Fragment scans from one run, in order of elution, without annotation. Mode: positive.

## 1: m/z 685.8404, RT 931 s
strong (>30%): 400.9280 615.3965 640.2413 683.4487
medium (5-30%): 337.0537 351.2727 396.8660 426.9597 445.1470 467.1164 505.5223 615.6656 616.4320 641.2902 641.7271 653.3101 668.4508 669.3364

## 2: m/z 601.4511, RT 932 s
strong (>30%): 349.0551 415.0311
medium (5-30%): 300.3173 318.9904 332.8029 350.0499 371.9906 421.3974 445.0849 460.1465 531.1761 540.3989 541.2094 543.0407 543.9906 582.8824 583.2814 599.4243

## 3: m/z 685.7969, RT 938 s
strong (>30%): 402.9608 458.9397 562.0104 563.3669 571.3804 579.0220 584.4280 585.2809 604.3660 615.4109 629.3765 638.4908 639.3466 640.2717 641.5225 666.2100 668.2214 669.1930

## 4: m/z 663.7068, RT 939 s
strong (>30%): 495.1038 551.2256 552.1658 607.2989
medium (5-30%): 283.0543 335.9326 384.9910 405.0380 481.0886 496.0787 549.2082 550.1848 579.2717 606.8771 608.2040 608.4404 621.3654 647.3873

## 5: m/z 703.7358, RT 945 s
strong (>30%): 281.2733 286.0103 388.9056 397.0558 444.7108 529.2507 563.3489 569.2498 603.3030 670.3970 701.6932
medium (5-30%): 394.0217 418.9835 437.1469 570.1469 589.4904 591.2089 685.7718

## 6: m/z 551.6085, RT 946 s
strong (>30%): 298.1590 419.1783 424.9562 501.0221 507.2404 508.3343 549.5536
medium (5-30%): 198.9939 204.8967 242.0530 284.9592 299.2405 462.1160 465.0224 496.1778 504.1375 525.8969 533.2905

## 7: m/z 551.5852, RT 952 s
strong (>30%): 242.0845 273.0844 298.2513 311.0847 340.0847 343.1158 404.9815 447.2133 464.9906 507.1978
medium (5-30%): 176.1156 211.9904 319.8668 361.9279 418.2718 419.1469 482.9288 483.8649

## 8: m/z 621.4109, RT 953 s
strong (>30%): 320.9956 619.3876
medium (5-30%): 264.8036 310.1155 365.0842 368.0218 445.1783 457.9285 473.9279 479.1789 499.3737 507.2098 521.3342 539.2094 601.9595 603.2492 603.4642 604.4049

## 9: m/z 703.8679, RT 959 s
strong (>30%): 419.0241 569.2643
medium (5-30%): 263.0032 284.8897 419.9966 435.0816 570.1847 571.2245 683.4236 684.4154 685.4292
weak (<5%): 503.1557 570.3668 621.6483 682.8320 699.4426

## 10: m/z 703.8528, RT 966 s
strong (>30%): 418.9530 569.3181 570.3160
medium (5-30%): 262.9237 263.1373 308.0530 350.0229 504.1472 525.1470 562.3033 563.5850 577.1158 591.2298 677.3661 684.3240 685.3714 701.3118
weak (<5%): 503.1408

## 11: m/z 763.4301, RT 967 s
strong (>30%): 681.3069 682.3736
medium (5-30%): 681.8735 683.4876 684.4788
weak (<5%): 482.3093 613.5532 663.4925 680.4285 684.2966 704.4600

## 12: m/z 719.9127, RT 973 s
strong (>30%): 281.2408 309.3031 503.1473 552.3971 563.3033 574.4599 599.3345 635.5516 654.2407 663.5217 668.0220 690.7408 700.5529
medium (5-30%): 458.9279 461.2397 651.3651 673.3343 689.7404

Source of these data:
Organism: Fungi
MS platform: amaZon X
Preparation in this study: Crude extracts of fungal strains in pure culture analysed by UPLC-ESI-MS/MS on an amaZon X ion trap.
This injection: setting: root endosphere isolate; material: crude extract of pure fungal culture; method: UPLC-ESI-MS/MS, amaZon X
Data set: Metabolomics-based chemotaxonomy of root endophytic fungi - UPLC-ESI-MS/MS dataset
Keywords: Endophytes, Fungi
